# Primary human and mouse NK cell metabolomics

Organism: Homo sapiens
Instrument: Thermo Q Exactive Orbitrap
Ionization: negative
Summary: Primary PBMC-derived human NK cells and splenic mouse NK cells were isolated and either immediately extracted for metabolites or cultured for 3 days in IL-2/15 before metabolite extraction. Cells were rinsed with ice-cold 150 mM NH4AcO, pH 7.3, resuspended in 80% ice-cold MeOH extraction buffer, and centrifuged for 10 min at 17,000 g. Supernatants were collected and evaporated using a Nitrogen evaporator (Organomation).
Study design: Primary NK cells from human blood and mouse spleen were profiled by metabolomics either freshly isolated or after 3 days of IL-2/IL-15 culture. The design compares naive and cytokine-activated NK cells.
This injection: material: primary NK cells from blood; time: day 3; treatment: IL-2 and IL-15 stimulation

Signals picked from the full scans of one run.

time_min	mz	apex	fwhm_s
8.45	89.023	7.1e5	19
8.45	160.060	7.1e5	16
8.45	202.070	6.1e5	19
8.45	124.039	5.6e5	19
8.45	130.049	5.4e5	19
8.45	280.102	5.1e5	16
8.45	131.033	3.4e5	19
8.45	190.070	3.3e5	16
8.45	70.028	2.9e5	10
8.45	272.074	2.8e5	19
8.45	119.033	2.7e5	19
8.45	689.239	2.6e5	16
8.51	362.105	6.7e5	19
8.51	531.147	5.2e5	16
8.51	190.016	3.3e5	19
8.56	239.015	5.9e6	16
8.56	323.027	2.1e6	16
8.56	94.979	1.5e6	43
8.56	580.145	7.5e5	13
8.56	602.128	6.3e5	13
8.56	300.047	3.8e5	32
8.56	175.023	3.6e5	16
8.56	664.157	2.9e5	13
8.61	147.028	1.8e6	13
8.61	120.011	1.6e6	16
8.61	260.997	5.1e5	16
8.61	151.983	4.8e5	16
8.61	117.018	3.9e5	16
8.61	253.049	3.6e5	16
8.61	177.039	3.3e5	16
8.61	258.037	2.7e5	13
8.66	606.071	6.5e6	13
8.66	168.989	3.5e5	13
8.66	302.532	3.4e5	13
8.66	628.052	3.2e5	13
8.72	426.020	1.6e7	13
8.72	166.053	1.4e6	62
8.72	448.001	9.5e5	13
8.72	613.136	8.5e5	13
8.72	346.054	5.5e5	13
